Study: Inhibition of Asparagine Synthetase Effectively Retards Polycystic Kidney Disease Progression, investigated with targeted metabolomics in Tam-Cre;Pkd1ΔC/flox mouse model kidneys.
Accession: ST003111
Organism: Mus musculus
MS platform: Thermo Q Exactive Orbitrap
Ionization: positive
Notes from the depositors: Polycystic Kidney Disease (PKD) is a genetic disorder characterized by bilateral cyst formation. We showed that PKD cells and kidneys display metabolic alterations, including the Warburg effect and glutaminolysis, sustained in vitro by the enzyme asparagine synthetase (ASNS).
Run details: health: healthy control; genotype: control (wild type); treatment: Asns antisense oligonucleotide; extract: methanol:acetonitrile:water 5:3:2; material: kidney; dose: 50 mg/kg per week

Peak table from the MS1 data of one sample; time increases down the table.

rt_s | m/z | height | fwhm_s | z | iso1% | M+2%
158 | 70.065 | 5.2e5 | 1 | - | - | -
158 | 151.098 | 5.0e5 | 1 | - | - | -
158 | 99.092 | 4.7e5 | 1 | - | - | -
158 | 84.064 | 3.0e5 | 5 | - | - | -
158 | 140.118 | 2.1e5 | 1 | - | - | -
158 | 125.107 | 1.9e5 | 1 | - | - | -
158 | 114.103 | 1.7e5 | 1 | - | - | -
158 | 195.123 | 1.1e5 | 4 | - | - | -
158 | 141.066 | 8.5e4 | 9 | - | - | -
158 | 144.066 | 6.7e4 | 12 | - | - | -
158 | 139.074 | 5.7e4 | 2 | - | - | -
158 | 125.082 | 5.6e4 | 11 | - | - | -
158 | 407.337 | 1.2e5 | 2 | - | - | -
158 | 496.421 | 1.2e5 | 2 | - | - | -
158 | 385.292 | 1.3e6 | 2 | 1 | 24 | -
158 | 363.311 | 5.1e5 | 2 | 1 | 25 | -
158 | 408.368 | 1.8e5 | 2 | - | - | -
158 | 452.395 | 1.5e5 | 2 | - | - | -
158 | 305.303 | 1.3e5 | 8 | - | - | -
158 | 452.358 | 7.0e4 | 2 | - | - | -
159 | 228.232 | 7.1e4 | 2 | - | - | -
159 | 220.119 | 7.1e4 | 7 | - | - | -
159 | 225.098 | 6.4e4 | 12 | - | - | -
159 | 243.135 | 5.5e4 | 13 | - | - | -
159 | 176.106 | 2.6e5 | 4 | - | - | -
159 | 406.353 | 5.5e4 | 2 | - | - | -
159 | 427.245 | 2.9e5 | 2 | 1 | 20 | -
159 | 135.079 | 1.5e5 | 2 | - | - | -
159 | 422.290 | 9.7e4 | 1 | - | - | -
159 | 405.264 | 7.2e4 | 1 | - | - | -
159 | 450.322 | 6.2e4 | 1 | - | - | -
159 | 178.085 | 5.5e4 | 4 | - | - | -
160 | 123.079 | 8.9e5 | 1 | - | - | -
160 | 339.345 | 4.9e5 | 4 | - | - | -
160 | 70.065 | 3.0e5 | 3 | - | - | -
160 | 269.211 | 5.3e4 | 5 | - | - | -
160 | 478.293 | 1.7e5 | 5 | 1 | 29 | -
160 | 104.107 | 9.8e4 | 4 | - | - | -
160 | 454.389 | 2.6e5 | 6 | 1 | 33 | -
160 | 430.389 | 2.0e5 | 6 | 1 | 39 | -
160 | 340.348 | 7.1e4 | 4 | - | - | -
160 | 270.316 | 5.5e4 | 9 | - | - | -
161 | 144.982 | 9.2e5 | 9 | - | - | -
161 | 387.268 | 1.6e5 | 3 | 1 | 29 | -
161 | 796.584 | 8.2e4 | 29 | 1 | 53 | -
161 | 380.337 | 1.5e6 | 2 | 1 | 25 | -
161 | 385.292 | 1.4e6 | 2 | 1 | 22 | 3
161 | 101.071 | 9.3e5 | 5 | 1 | 4 | -
161 | 363.310 | 4.3e5 | 2 | - | - | -
161 | 111.522 | 8.0e4 | 1 | - | - | -
161 | 429.261 | 6.2e4 | 1 | - | - | -
161 | 406.353 | 5.5e4 | 1 | - | - | -
161 | 85.078 | 5.3e4 | 3 | - | - | -
162 | 362.326 | 1.2e5 | 2 | - | - | -
162 | 357.240 | 7.7e4 | 2 | - | - | -
162 | 226.217 | 6.1e4 | 18 | - | - | -
162 | 336.311 | 1.5e6 | 2 | 1 | 19 | -
162 | 319.284 | 8.8e5 | 2 | 1 | 18 | -
162 | 364.342 | 2.3e5 | 2 | 1 | 22 | -
162 | 99.014 | 7.4e4 | 3 | - | - | -
163 | 360.362 | 1.0e6 | 6 | 1 | 27 | 4
163 | 354.246 | 2.7e5 | 2 | 1 | 23 | -
163 | 297.240 | 1.5e5 | 2 | - | - | -
163 | 702.536 | 1.5e5 | 2 | 1 | 35 | -
163 | 743.543 | 1.0e5 | 22 | - | - | -
163 | 275.258 | 8.6e4 | 1 | - | - | -
163 | 746.566 | 5.6e4 | 10 | - | - | -
163 | 640.536 | 5.6e4 | 4 | - | - | -
163 | 855.573 | 6.5e4 | 22 | - | - | -
164 | 658.510 | 3.2e5 | 3 | 1 | 35 | 9
164 | 413.283 | 8.6e4 | 2 | - | - | -
164 | 663.466 | 6.9e4 | 2 | - | - | -
164 | 427.246 | 1.2e5 | 2 | - | - | -
164 | 216.151 | 1.3e5 | 2 | - | - | -
164 | 118.050 | 7.4e4 | 21 | - | - | -
164 | 470.420 | 6.2e4 | 4 | - | - | -
164 | 619.439 | 1.7e5 | 2 | 1 | 31 | -
164 | 471.329 | 7.6e4 | 1 | - | - | -
165 | 614.484 | 8.3e5 | 3 | 1 | 35 | 7
165 | 427.303 | 7.8e4 | 2 | - | - | -
165 | 492.402 | 5.8e4 | 4 | - | - | -
165 | 570.458 | 1.5e6 | 3 | 1 | 34 | 6
165 | 464.358 | 1.0e5 | 1 | - | - | -
165 | 469.314 | 8.6e4 | 1 | - | - | -
165 | 352.321 | 7.0e4 | 2 | - | - | -
166 | 101.071 | 1.0e6 | 1 | 1 | 4 | -
166 | 531.387 | 5.0e5 | 3 | 1 | 32 | 7
166 | 575.413 | 3.0e5 | 3 | 1 | 44 | -
166 | 129.066 | 3.0e5 | 4 | - | - | -
166 | 151.098 | 3.0e5 | 9 | - | - | -
166 | 152.118 | 1.4e5 | 4 | - | - | -
166 | 300.290 | 9.3e4 | 2 | - | - | -
166 | 547.361 | 6.5e4 | 3 | - | - | -
166 | 383.277 | 5.5e4 | 1 | - | - | -
166 | 128.118 | 1.2e6 | 4 | - | - | -
166 | 138.066 | 1.8e5 | 5 | - | - | -
166 | 778.539 | 7.3e4 | 19 | - | - | -
166 | 126.066 | 6.6e4 | 4 | - | - | -
166 | 316.230 | 2.9e5 | 2 | 1 | 20 | -
166 | 96.068 | 2.8e5 | 3 | - | - | -
166 | 76.039 | 2.2e5 | 2 | - | - | -
166 | 72.044 | 1.5e5 | 2 | - | - | -
166 | 487.361 | 1.1e6 | 3 | 1 | 26 | -
166 | 510.436 | 9.6e4 | 3 | - | - | -
166 | 125.084 | 7.6e4 | 6 | - | - | -
166 | 447.347 | 6.3e4 | 5 | - | - | -
166 | 114.066 | 6.2e4 | 5 | - | - | -
166 | 123.092 | 5.3e4 | 8 | - | - | -
167 | 503.335 | 8.2e4 | 3 | - | - | -
167 | 88.509 | 6.0e4 | 12 | - | - | -
167 | 111.020 | 5.8e5 | 2 | - | - | -
167 | 421.352 | 1.5e5 | 3 | 1 | 26 | -
167 | 128.118 | 1.2e6 | 2 | - | - | -
167 | 377.326 | 7.7e5 | 3 | 1 | 21 | -
167 | 422.384 | 2.5e5 | 3 | 1 | 23 | -
167 | 195.123 | 1.4e5 | 4 | - | - | -
167 | 466.410 | 1.4e5 | 3 | 1 | 33 | -
167 | 141.085 | 1.2e5 | 4 | - | - | -
167 | 169.108 | 6.8e4 | 4 | - | - | -
167 | 465.378 | 6.7e4 | 2 | - | - | -
167 | 154.117 | 6.0e4 | 5 | - | - | -
168 | 420.332 | 1.5e6 | 2 | 1 | 23 | 3
168 | 333.300 | 2.9e5 | 4 | 1 | 20 | -
168 | 448.363 | 2.2e5 | 2 | 1 | 30 | -
168 | 446.348 | 1.3e5 | 2 | - | - | -
168 | 171.138 | 1.3e5 | 2 | - | - | -
168 | 441.261 | 1.1e5 | 2 | - | - | -
168 | 403.305 | 1.0e5 | 2 | - | - | -
168 | 459.308 | 7.5e4 | 3 | - | - | -
168 | 415.282 | 6.7e4 | 3 | - | - | -
168 | 411.172 | 6.5e4 | 5 | - | - | -
168 | 355.282 | 1.1e6 | 4 | 1 | 22 | -
168 | 350.326 | 1.1e6 | 4 | 1 | 21 | -
168 | 378.358 | 1.7e5 | 4 | 1 | 24 | -
168 | 371.256 | 6.8e4 | 3 | - | - | -
168 | 552.484 | 5.4e4 | 4 | - | - | -
168 | 311.256 | 1.1e5 | 4 | - | - | -
168 | 234.097 | 5.8e4 | 49 | - | - | -
168 | 144.982 | 7.8e5 | 3 | - | - | -
169 | 98.512 | 1.0e6 | 4 | - | - | -
169 | 111.522 | 6.0e4 | 3 | - | - | -
169 | 111.020 | 8.0e5 | 2 | - | - | -
169 | 122.071 | 5.5e5 | 7 | - | - | -
169 | 136.087 | 3.2e5 | 2 | - | - | -
169 | 770.510 | 8.8e4 | 27 | - | - | -
169 | 401.382 | 7.0e4 | 8 | - | - | -
169 | 101.035 | 7.5e5 | 11 | - | - | -
169 | 376.342 | 1.5e5 | 3 | - | - | -
169 | 114.103 | 1.4e5 | 6 | - | - | -
169 | 177.077 | 9.1e4 | 1 | - | - | -
169 | 191.093 | 5.8e4 | 1 | - | - | -
169 | 180.138 | 5.7e4 | 33 | - | - | -
170 | 554.176 | 5.1e5 | 2 | 1 | 37 | 28
170 | 371.101 | 1.4e5 | 2 | - | - | -
170 | 559.131 | 1.1e5 | 1 | - | - | -
170 | 364.306 | 5.4e4 | 2 | - | - | -
170 | 450.379 | 3.9e5 | 2 | 1 | 33 | -
170 | 400.378 | 2.6e5 | 7 | - | - | -
170 | 749.531 | 2.8e5 | 25 | - | - | -
170 | 401.283 | 6.2e4 | 2 | - | - | -
171 | 399.358 | 1.1e5 | 5 | - | - | -
171 | 144.982 | 7.6e5 | 3 | - | - | -
171 | 99.014 | 5.4e4 | 4 | - | - | -
172 | 87.092 | 1.7e6 | 2 | - | - | -
172 | 128.118 | 1.3e6 | 2 | - | - | -
172 | 97.076 | 1.1e6 | 4 | - | - | -
172 | 101.071 | 1.0e6 | 8 | - | - | -
172 | 126.103 | 1.0e6 | 2 | - | - | -
172 | 269.226 | 9.9e5 | 2 | 1 | 22 | -
172 | 111.092 | 9.4e5 | 2 | - | - | -
172 | 286.229 | 7.9e5 | 2 | 1 | 22 | -
172 | 112.087 | 6.4e5 | 2 | - | - | -
172 | 70.065 | 3.4e5 | 2 | - | - | -
172 | 255.211 | 1.7e5 | 2 | - | - | -
172 | 142.098 | 1.4e5 | 6 | - | - | -
172 | 319.227 | 1.2e5 | 2 | - | - | -
172 | 303.232 | 9.8e4 | 2 | - | - | -
172 | 358.238 | 8.3e4 | 2 | - | - | -
172 | 716.212 | 6.5e4 | 15 | - | - | -
173 | 477.358 | 5.6e4 | 2 | - | - | -
173 | 714.214 | 1.4e5 | 13 | - | - | -
173 | 706.539 | 8.0e4 | 28 | - | - | -
173 | 530.324 | 7.2e4 | 4 | - | - | -
174 | 176.120 | 6.1e4 | 1 | - | - | -
174 | 88.076 | 2.5e5 | 100 | - | - | -
174 | 119.082 | 8.0e4 | 4 | - | - | -
174 | 111.522 | 5.4e4 | 6 | - | - | -
175 | 628.500 | 1.4e5 | 3 | 1 | 37 | -
175 | 715.214 | 8.7e4 | 12 | - | - | -
175 | 748.528 | 6.0e5 | 25 | - | - | -
175 | 739.511 | 9.9e4 | 14 | - | - | -
175 | 368.425 | 9.3e4 | 30 | 1 | 29 | -
175 | 232.182 | 8.1e4 | 2 | - | - | -
175 | 579.925 | 6.1e4 | 6 | - | - | -
175 | 101.071 | 1.0e6 | 2 | - | - | -
175 | 151.098 | 3.3e5 | 9 | 1 | 8 | -
175 | 181.108 | 8.0e4 | 15 | - | - | -
176 | 179.093 | 6.5e5 | 5 | - | - | -
176 | 584.473 | 2.9e5 | 4 | 1 | 36 | -
176 | 577.447 | 6.9e4 | 9 | - | - | -
